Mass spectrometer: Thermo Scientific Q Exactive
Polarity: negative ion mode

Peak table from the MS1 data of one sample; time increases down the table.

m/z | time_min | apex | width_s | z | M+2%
156.030 | 13.53 | 1.3e5 | 9 | - | -
116.035 | 13.53 | 1.1e5 | 29 | - | -
118.092 | 13.55 | 3.6e5 | 11 | - | -
291.131 | 13.55 | 2.6e5 | 8 | - | -
258.073 | 13.55 | 2.3e5 | 10 | - | -
290.124 | 13.55 | 2.1e5 | 11 | - | -
177.040 | 13.55 | 2.0e5 | 12 | - | -
261.073 | 13.55 | 1.5e5 | 7 | - | -
324.050 | 13.55 | 1.4e5 | 9 | - | -
165.040 | 13.55 | 1.3e5 | 33 | - | -
376.136 | 13.55 | 1.2e5 | 8 | - | -
250.992 | 13.55 | 1.2e5 | 5 | - | -
457.070 | 13.55 | 1.2e5 | 5 | - | -
347.103 | 13.55 | 1.1e5 | 12 | - | -
181.038 | 13.55 | 1.0e5 | 10 | - | -
244.113 | 13.58 | 6.4e5 | 54 | - | -
101.072 | 13.58 | 2.7e5 | 10 | - | -
215.837 | 13.58 | 2.7e5 | 29 | - | -
471.082 | 13.58 | 2.6e5 | 6 | - | -
214.832 | 13.58 | 2.4e5 | 25 | - | -
260.058 | 13.58 | 2.2e5 | 7 | - | -
229.012 | 13.58 | 2.2e5 | 7 | - | -
212.834 | 13.58 | 2.2e5 | 26 | - | -
166.081 | 13.58 | 2.1e5 | 11 | - | -
125.035 | 13.58 | 2.0e5 | 13 | - | -
286.050 | 13.58 | 1.6e5 | 10 | 1 | -
314.097 | 13.58 | 1.6e5 | 5 | - | -
260.071 | 13.58 | 1.5e5 | 10 | - | -
160.025 | 13.58 | 1.5e5 | 9 | - | -
565.091 | 13.58 | 1.2e5 | 7 | - | -
107.025 | 13.58 | 1.2e5 | 12 | - | -
205.071 | 13.58 | 1.0e5 | 9 | - | -
286.068 | 13.58 | 9.9e4 | 10 | - | -
236.987 | 13.60 | 6.9e5 | 9 | - | -
145.118 | 13.60 | 4.9e5 | 12 | - | -
72.993 | 13.60 | 4.2e5 | 7 | - | -
249.055 | 13.60 | 2.3e5 | 12 | - | -
279.034 | 13.60 | 2.2e5 | 11 | - | -
235.991 | 13.60 | 1.4e5 | 8 | - | -
131.046 | 13.60 | 1.4e5 | 6 | - | -
611.144 | 13.60 | 1.3e5 | 6 | - | -
270.073 | 13.60 | 1.3e5 | 12 | - | -
613.160 | 13.63 | 7.1e5 | 6 | - | -
246.042 | 13.63 | 6.8e5 | 6 | - | -
145.006 | 13.63 | 5.7e5 | 12 | - | -
306.251 | 13.63 | 4.3e5 | 8 | - | -
394.135 | 13.63 | 3.9e5 | 8 | - | -
98.024 | 13.63 | 3.5e5 | 9 | - | -
262.093 | 13.63 | 3.3e5 | 11 | - | -
328.058 | 13.63 | 2.9e5 | 10 | - | -
438.082 | 13.63 | 2.8e5 | 8 | - | -
808.117 | 13.63 | 2.4e5 | 10 | - | -
254.947 | 13.63 | 2.4e5 | 10 | - | -
382.100 | 13.63 | 1.9e5 | 8 | - | -
165.946 | 13.63 | 1.9e5 | 11 | - | -
267.072 | 13.63 | 1.9e5 | 10 | - | -
245.046 | 13.63 | 1.6e5 | 6 | - | -
383.113 | 13.63 | 1.2e5 | 14 | - | -
272.088 | 13.66 | 7.9e5 | 10 | - | -
386.033 | 13.66 | 4.9e5 | 8 | - | -
308.992 | 13.66 | 4.8e5 | 8 | - | -
164.071 | 13.66 | 4.5e5 | 44 | - | -
275.021 | 13.66 | 4.1e5 | 5 | - | -
521.131 | 13.66 | 2.2e5 | 6 | - | -
288.066 | 13.66 | 2.2e5 | 8 | - | -
228.036 | 13.66 | 1.9e5 | 8 | - | -
127.988 | 13.66 | 1.8e5 | 11 | - | -
293.099 | 13.66 | 1.7e5 | 6 | - | -
102.088 | 13.66 | 1.4e5 | 8 | - | -
289.177 | 13.66 | 1.4e5 | 10 | - | -
254.078 | 13.66 | 1.3e5 | 10 | - | -
147.043 | 13.69 | 4.9e5 | 10 | - | -
491.085 | 13.69 | 4.6e5 | 8 | - | -
330.070 | 13.69 | 4.0e5 | 8 | - | -
104.001 | 13.69 | 3.2e5 | 8 | - | -
168.027 | 13.69 | 2.5e5 | 10 | - | -
104.068 | 13.69 | 2.0e5 | 8 | - | -
402.164 | 13.69 | 1.9e5 | 10 | - | -
651.116 | 13.69 | 1.7e5 | 6 | - | -
254.991 | 13.69 | 1.5e5 | 6 | - | -
289.044 | 13.71 | 7.3e5 | 8 | - | -
72.993 | 13.71 | 6.7e5 | 6 | - | -
369.010 | 13.71 | 4.9e5 | 8 | - | -
361.138 | 13.71 | 3.1e5 | 10 | - | -
529.040 | 13.71 | 2.7e5 | 6 | - | -
563.178 | 13.71 | 2.7e5 | 8 | - | -
318.096 | 13.71 | 1.6e5 | 6 | - | -
326.075 | 13.71 | 1.4e5 | 8 | - | -
114.964 | 13.71 | 1.3e5 | 8 | - | -
128.082 | 13.71 | 1.3e5 | 8 | - | -
333.052 | 13.71 | 1.3e5 | 6 | - | -
276.108 | 13.71 | 1.2e5 | 15 | - | -
219.978 | 13.71 | 1.1e5 | 8 | - | -
102.089 | 13.71 | 1.1e5 | 6 | - | -
129.067 | 13.71 | 1.1e5 | 6 | - | -
327.000 | 13.74 | 3.2e5 | 7 | - | -
441.104 | 13.74 | 2.9e5 | 8 | - | -
406.966 | 13.74 | 2.4e5 | 7 | - | -
292.072 | 13.74 | 2.4e5 | 10 | - | -
440.132 | 13.74 | 2.2e5 | 7 | - | -
399.057 | 13.74 | 1.9e5 | 8 | - | -
130.051 | 13.74 | 1.4e5 | 16 | - | -
342.017 | 13.74 | 1.2e5 | 10 | - | -
303.060 | 13.74 | 1.1e5 | 5 | - | -
211.012 | 13.74 | 1.1e5 | 7 | - | -
187.108 | 13.76 | 7.4e5 | 8 | - | -
281.107 | 13.76 | 6.5e5 | 8 | - | -
381.988 | 13.76 | 5.8e5 | 13 | 1 | -
442.009 | 13.76 | 4.0e5 | 10 | - | -
512.070 | 13.76 | 3.7e5 | 8 | - | -
288.060 | 13.76 | 2.9e5 | 7 | - | -
106.039 | 13.76 | 2.3e5 | 11 | - | -
78.959 | 13.76 | 1.6e5 | 10 | - | -
152.995 | 13.76 | 1.6e5 | 7 | - | -
105.032 | 13.76 | 1.5e5 | 10 | - | -
120.012 | 13.76 | 1.5e5 | 10 | - | -
239.968 | 13.76 | 1.5e5 | 15 | - | -
142.051 | 13.76 | 1.5e5 | 11 | - | -
203.991 | 13.76 | 1.1e5 | 7 | - | -
183.017 | 13.76 | 1.0e5 | 17 | - | -
424.977 | 13.76 | 9.7e4 | 7 | - | -
379.955 | 13.79 | 8.1e5 | 10 | 1 | 25
219.562 | 13.79 | 6.2e5 | 10 | 2 | -
337.945 | 13.79 | 3.2e5 | 17 | - | -
477.932 | 13.79 | 2.8e5 | 8 | - | -
204.986 | 13.79 | 2.7e5 | 7 | - | -
97.977 | 13.79 | 2.4e5 | 7 | - | -
341.015 | 13.79 | 2.4e5 | 13 | - | -
357.047 | 13.79 | 2.0e5 | 8 | - | -
435.921 | 13.79 | 1.9e5 | 13 | - | -
379.144 | 13.79 | 1.4e5 | 5 | - | -
349.981 | 13.79 | 1.2e5 | 7 | - | -
478.087 | 13.79 | 1.1e5 | 8 | - | -
610.047 | 13.79 | 1.0e5 | 8 | - | -
479.930 | 13.79 | 9.7e4 | 5 | - | -
172.001 | 13.82 | 7.0e5 | 15 | 1 | -
397.966 | 13.82 | 5.7e5 | 12 | - | -
272.065 | 13.82 | 5.1e5 | 13 | - | -
295.994 | 13.82 | 4.0e5 | 10 | - | -
507.979 | 13.82 | 4.0e5 | 7 | - | -
299.989 | 13.82 | 3.8e5 | 13 | - | -
479.965 | 13.82 | 2.4e5 | 13 | - | -
301.947 | 13.82 | 2.4e5 | 17 | - | -
299.002 | 13.82 | 2.1e5 | 18 | - | -
438.992 | 13.82 | 1.7e5 | 11 | - | -
285.086 | 13.82 | 1.6e5 | 5 | - | -
314.005 | 13.82 | 1.5e5 | 12 | - | -
218.026 | 13.82 | 1.3e5 | 10 | - | -
412.000 | 13.82 | 1.3e5 | 5 | - | -
133.033 | 13.82 | 1.3e5 | 17 | - | -
468.018 | 13.82 | 1.2e5 | 8 | - | -
393.971 | 13.82 | 1.2e5 | 8 | - | -
575.908 | 13.82 | 1.0e5 | 8 | - | -
268.947 | 13.85 | 5.4e5 | 15 | - | -
134.943 | 13.85 | 5.1e5 | 15 | - | -
370.042 | 13.85 | 2.5e5 | 8 | - | -
328.900 | 13.85 | 1.8e5 | 13 | - | -
247.971 | 13.85 | 1.7e5 | 18 | - | -
353.077 | 13.85 | 1.7e5 | 10 | - | -
184.092 | 13.85 | 1.5e5 | 18 | - | -
577.941 | 13.85 | 1.2e5 | 8 | - | -
411.982 | 13.85 | 1.2e5 | 10 | - | -
593.920 | 13.85 | 1.2e5 | 8 | - | -
228.064 | 13.85 | 1.1e5 | 13 | - | -
249.966 | 13.85 | 1.0e5 | 13 | - | -
426.876 | 13.85 | 1.0e5 | 6 | - | -
497.941 | 13.85 | 9.9e4 | 6 | - | -
359.043 | 13.88 | 7.9e5 | 17 | - | -
646.875 | 13.88 | 7.5e5 | 10 | 1 | 36
784.787 | 13.88 | 3.7e5 | 8 | - | -
97.977 | 13.88 | 3.2e5 | 8 | - | -
495.943 | 13.88 | 2.9e5 | 12 | - | -
744.852 | 13.88 | 2.6e5 | 8 | - | -
454.918 | 13.88 | 2.6e5 | 10 | - | -
112.937 | 13.88 | 2.1e5 | 10 | - | -
463.916 | 13.88 | 1.8e5 | 10 | - | -
353.156 | 13.88 | 1.6e5 | 10 | - | -
338.929 | 13.88 | 1.5e5 | 8 | - | -
552.895 | 13.88 | 1.1e5 | 6 | - | -
258.964 | 13.88 | 9.9e4 | 10 | - | -
588.833 | 13.90 | 7.6e5 | 12 | - | -
686.810 | 13.90 | 7.2e5 | 10 | 1 | 50
212.957 | 13.90 | 6.1e5 | 15 | - | -
354.925 | 13.90 | 5.9e5 | 12 | - | -
648.853 | 13.90 | 5.9e5 | 10 | 1 | 47
159.965 | 13.90 | 5.3e5 | 13 | - | -
492.855 | 13.90 | 3.9e5 | 10 | - | -
365.940 | 13.90 | 3.7e5 | 13 | - | -
457.020 | 13.90 | 3.4e5 | 12 | - | -
590.832 | 13.90 | 3.4e5 | 10 | - | -
143.970 | 13.90 | 3.1e5 | 15 | - | -
356.940 | 13.90 | 2.7e5 | 10 | - | -
604.864 | 13.90 | 2.4e5 | 10 | - | -
230.007 | 13.90 | 2.1e5 | 15 | - | -
366.924 | 13.90 | 1.8e5 | 15 | - | -
554.996 | 13.90 | 1.6e5 | 8 | - | -
882.764 | 13.90 | 1.5e5 | 6 | - | -
356.922 | 13.90 | 1.5e5 | 10 | - | -
352.728 | 13.90 | 1.2e5 | 6 | - | -
440.047 | 13.90 | 1.2e5 | 7 | - | -
254.835 | 13.90 | 1.1e5 | 12 | - | -
396.979 | 13.90 | 1.1e5 | 13 | - | -
285.049 | 13.90 | 1.0e5 | 7 | - | -
137.996 | 13.93 | 5.9e5 | 17 | - | -
256.947 | 13.93 | 4.2e5 | 15 | - | -
742.006 | 13.93 | 3.0e5 | 8 | - | -
779.962 | 13.93 | 2.7e5 | 8 | - | -
350.869 | 13.93 | 2.6e5 | 8 | - | -
492.836 | 13.93 | 2.0e5 | 8 | - | -
169.985 | 13.93 | 1.8e5 | 15 | - | -
394.859 | 13.93 | 1.8e5 | 8 | - | -
448.846 | 13.93 | 1.6e5 | 5 | - | -
590.812 | 13.93 | 1.3e5 | 12 | - | -
681.984 | 13.93 | 1.2e5 | 7 | - | -
290.934 | 13.93 | 1.1e5 | 12 | - | -
606.862 | 13.93 | 1.1e5 | 8 | - | -
454.880 | 13.93 | 1.0e5 | 7 | - | -
252.892 | 13.96 | 3.7e5 | 7 | - | -
224.165 | 13.96 | 3.7e5 | 11 | - | -
444.032 | 13.96 | 2.9e5 | 8 | - | -
263.097 | 13.96 | 2.1e5 | 17 | - | -
160.949 | 13.96 | 1.6e5 | 10 | - | -
192.957 | 13.96 | 1.5e5 | 15 | - | -
116.959 | 13.96 | 1.3e5 | 7 | - | -
388.911 | 13.96 | 1.1e5 | 16 | - | -
434.947 | 13.99 | 5.8e5 | 9 | - | -
376.906 | 13.99 | 5.5e5 | 5 | - | -
304.115 | 13.99 | 5.2e5 | 11 | 1 | -
292.914 | 13.99 | 4.1e5 | 7 | - | -
274.177 | 13.99 | 3.7e5 | 7 | - | -
613.139 | 13.99 | 3.0e5 | 7 | - | -
342.070 | 13.99 | 2.8e5 | 11 | - | -
105.989 | 13.99 | 2.4e5 | 8 | - | -
110.985 | 13.99 | 1.9e5 | 10 | - | -
302.045 | 13.99 | 1.8e5 | 7 | - | -
319.071 | 13.99 | 1.6e5 | 7 | - | -
566.122 | 13.99 | 1.6e5 | 7 | - | -
341.108 | 13.99 | 1.5e5 | 11 | - | -
401.528 | 13.99 | 1.4e5 | 5 | - | -
401.129 | 13.99 | 1.2e5 | 11 | - | -
532.924 | 13.99 | 1.1e5 | 9 | - | -
204.986 | 13.99 | 1.1e5 | 7 | - | -
115.003 | 14.01 | 7.8e5 | 6 | - | -
392.937 | 14.01 | 6.1e5 | 5 | - | -
83.025 | 14.01 | 5.2e5 | 8 | - | -
307.080 | 14.01 | 4.9e5 | 8 | - | -
85.999 | 14.01 | 4.9e5 | 8 | - | -
114.936 | 14.01 | 4.3e5 | 8 | - | -
171.006 | 14.01 | 4.2e5 | 9 | - | -
117.928 | 14.01 | 3.7e5 | 6 | - | -
97.959 | 14.01 | 3.5e5 | 8 | - | -
98.964 | 14.01 | 3.5e5 | 8 | - | -
99.926 | 14.01 | 3.4e5 | 6 | - | -
173.009 | 14.01 | 3.0e5 | 5 | - | -
172.957 | 14.01 | 2.8e5 | 6 | - | -
79.957 | 14.01 | 2.2e5 | 6 | - | -
104.001 | 14.01 | 2.0e5 | 8 | - | -
115.920 | 14.01 | 1.9e5 | 6 | - | -
119.976 | 14.01 | 1.9e5 | 5 | - | -
78.959 | 14.01 | 1.8e5 | 13 | - | -
308.072 | 14.01 | 1.8e5 | 5 | - | -
93.046 | 14.01 | 1.7e5 | 6 | - | -
535.037 | 14.01 | 1.7e5 | 6 | - | -
242.070 | 14.01 | 1.6e5 | 8 | - | -
320.055 | 14.01 | 1.4e5 | 10 | - | -
114.934 | 14.01 | 1.4e5 | 8 | - | -
272.088 | 14.01 | 1.2e5 | 7 | - | -
174.934 | 14.01 | 1.1e5 | 6 | - | -
116.035 | 14.01 | 1.1e5 | 10 | - | -
196.983 | 14.04 | 8.1e5 | 6 | - | -
118.942 | 14.04 | 8.0e5 | 6 | - | -
196.994 | 14.04 | 7.2e5 | 8 | - | -
284.098 | 14.04 | 6.9e5 | 7 | - | -
96.930 | 14.04 | 6.6e5 | 8 | - | -
360.932 | 14.04 | 5.2e5 | 6 | - | -
396.898 | 14.04 | 4.8e5 | 6 | - | -
276.940 | 14.04 | 4.6e5 | 6 | - | -
603.002 | 14.04 | 4.5e5 | 6 | - | -
540.052 | 14.04 | 4.3e5 | 10 | - | -
442.934 | 14.04 | 4.0e5 | 5 | - | -
338.914 | 14.04 | 3.9e5 | 4 | - | -
298.114 | 14.04 | 3.9e5 | 6 | - | -
760.078 | 14.04 | 3.4e5 | 6 | - | -
215.033 | 14.04 | 2.8e5 | 4 | - | -
343.069 | 14.04 | 2.5e5 | 6 | - | -
428.058 | 14.04 | 2.2e5 | 9 | - | -
134.047 | 14.04 | 2.1e5 | 12 | - | -
516.950 | 14.04 | 2.0e5 | 9 | - | -
302.947 | 14.04 | 1.9e5 | 7 | - | -
300.919 | 14.04 | 1.7e5 | 4 | - | -
166.983 | 14.04 | 1.7e5 | 9 | - | -
228.118 | 14.04 | 1.2e5 | 22 | - | -
380.925 | 14.07 | 8.1e5 | 5 | - | -
458.966 | 14.07 | 4.8e5 | 5 | - | -
322.940 | 14.07 | 4.1e5 | 5 | - | -
120.020 | 14.07 | 4.0e5 | 18 | - | -
260.966 | 14.07 | 3.6e5 | 7 | - | -
286.973 | 14.07 | 3.3e5 | 7 | - | -
125.024 | 14.07 | 3.0e5 | 7 | - | -
462.928 | 14.07 | 3.0e5 | 5 | - | -
524.937 | 14.07 | 3.0e5 | 7 | - | -
685.006 | 14.07 | 2.4e5 | 7 | - | -
168.027 | 14.07 | 2.3e5 | 10 | - | -
384.950 | 14.07 | 2.1e5 | 5 | - | -
300.049 | 14.07 | 1.8e5 | 7 | - | -
540.969 | 14.07 | 1.8e5 | 6 | - | -
176.983 | 14.07 | 1.7e5 | 13 | - | -
76.970 | 14.07 | 1.4e5 | 18 | - | -
215.015 | 14.07 | 1.4e5 | 22 | - | -
99.037 | 14.07 | 1.2e5 | 9 | - | -
113.024 | 14.07 | 1.1e5 | 26 | - | -
562.033 | 14.07 | 1.0e5 | 8 | - | -
118.975 | 14.07 | 9.9e4 | 23 | - | -
669.032 | 14.09 | 8.2e5 | 7 | - | -
691.014 | 14.09 | 6.1e5 | 7 | - | -
180.041 | 14.09 | 5.9e5 | 10 | - | -
236.015 | 14.09 | 5.3e5 | 11 | - | -
376.043 | 14.09 | 5.2e5 | 7 | - | -
252.486 | 14.09 | 4.4e5 | 7 | - | -
227.064 | 14.09 | 4.0e5 | 10 | - | -
684.082 | 14.09 | 3.9e5 | 5 | - | -
606.940 | 14.09 | 3.8e5 | 6 | - | -
197.048 | 14.09 | 3.8e5 | 10 | - | -
398.025 | 14.09 | 3.7e5 | 8 | - | -
528.956 | 14.09 | 3.7e5 | 5 | - | -
410.061 | 14.09 | 3.6e5 | 8 | - | -
87.009 | 14.09 | 3.5e5 | 10 | - | -
265.074 | 14.09 | 3.0e5 | 7 | - | -
156.028 | 14.09 | 2.8e5 | 7 | - | -
261.059 | 14.09 | 2.7e5 | 7 | - | -
214.033 | 14.09 | 2.6e5 | 7 | - | -
204.970 | 14.09 | 2.4e5 | 6 | - | -
598.953 | 14.09 | 2.4e5 | 11 | - | -
549.941 | 14.09 | 2.3e5 | 3 | - | -
404.943 | 14.09 | 2.2e5 | 5 | - | -
544.931 | 14.09 | 2.1e5 | 5 | - | -
466.953 | 14.09 | 2.1e5 | 6 | - | -
726.040 | 14.09 | 2.1e5 | 3 | - | -
706.988 | 14.09 | 2.1e5 | 7 | - | -
548.956 | 14.09 | 1.9e5 | 5 | - | -
119.058 | 14.09 | 1.8e5 | 5 | - | -
270.000 | 14.09 | 1.8e5 | 9 | - | -
228.049 | 14.09 | 1.6e5 | 7 | - | -
766.085 | 14.09 | 1.5e5 | 6 | - | -
284.944 | 14.09 | 1.5e5 | 5 | - | -
855.020 | 14.09 | 1.3e5 | 5 | - | -
500.976 | 14.10 | 7.3e5 | 9 | - | -
826.107 | 14.10 | 7.0e5 | 8 | 1 | -
446.954 | 14.10 | 6.1e5 | 8 | - | -
432.045 | 14.10 | 4.6e5 | 18 | - | -
268.041 | 14.10 | 4.5e5 | 19 | - | -
350.044 | 14.10 | 3.9e5 | 21 | - | -
323.028 | 14.10 | 3.8e5 | 8 | - | -
908.109 | 14.10 | 3.6e5 | 5 | - | -
773.016 | 14.10 | 3.4e5 | 4 | - | -
181.035 | 14.10 | 3.1e5 | 7 | - | -
250.030 | 14.10 | 2.9e5 | 11 | - | -
626.934 | 14.10 | 2.1e5 | 6 | - | -
403.082 | 14.10 | 2.1e5 | 5 | - | -
692.963 | 14.10 | 2.0e5 | 6 | - | -
101.006 | 14.10 | 1.6e5 | 8 | - | -
135.045 | 14.10 | 1.6e5 | 19 | - | -
860.936 | 14.10 | 1.5e5 | 8 | - | -
338.066 | 14.12 | 7.6e5 | 7 | - | -
360.048 | 14.12 | 6.4e5 | 6 | - | -
368.976 | 14.12 | 5.3e5 | 16 | - | -
382.030 | 14.12 | 4.7e5 | 7 | - | -
82.003 | 14.12 | 4.7e5 | 7 | - | -
236.999 | 14.12 | 3.3e5 | 11 | - | -
610.960 | 14.12 | 3.1e5 | 8 | - | -
712.962 | 14.12 | 3.1e5 | 9 | - | -
282.057 | 14.12 | 2.9e5 | 6 | - | -
630.959 | 14.12 | 2.7e5 | 8 | - | -
606.997 | 14.12 | 2.5e5 | 10 | - | -
514.048 | 14.12 | 2.3e5 | 7 | - | -
364.060 | 14.12 | 2.2e5 | 16 | - | -
224.999 | 14.12 | 1.7e5 | 6 | - | -
561.974 | 14.12 | 1.6e5 | 8 | - | -
337.082 | 14.14 | 7.2e5 | 5 | - | -
664.983 | 14.14 | 6.4e5 | 15 | - | -
532.982 | 14.14 | 6.4e5 | 16 | - | -
582.979 | 14.14 | 5.8e5 | 16 | - | -
411.990 | 14.14 | 5.7e5 | 25 | - | -
450.979 | 14.14 | 5.4e5 | 17 | - | -
180.037 | 14.14 | 5.3e5 | 10 | - | -
680.957 | 14.14 | 4.7e5 | 15 | - | -
359.064 | 14.14 | 4.5e5 | 7 | - | -
762.960 | 14.14 | 4.2e5 | 13 | - | -
415.062 | 14.14 | 3.8e5 | 5 | - | -
688.944 | 14.14 | 3.7e5 | 8 | - | -
464.033 | 14.14 | 3.6e5 | 7 | - | -
318.018 | 14.14 | 3.5e5 | 12 | - | -
441.067 | 14.14 | 3.1e5 | 6 | - | -
770.946 | 14.14 | 2.9e5 | 12 | - | -
307.997 | 14.14 | 2.5e5 | 5 | - | -
658.975 | 14.14 | 2.4e5 | 21 | - | -
674.974 | 14.14 | 2.3e5 | 4 | - | -
319.002 | 14.14 | 2.2e5 | 7 | - | -
755.977 | 14.14 | 2.2e5 | 5 | - | -
137.027 | 14.14 | 2.2e5 | 25 | - | -
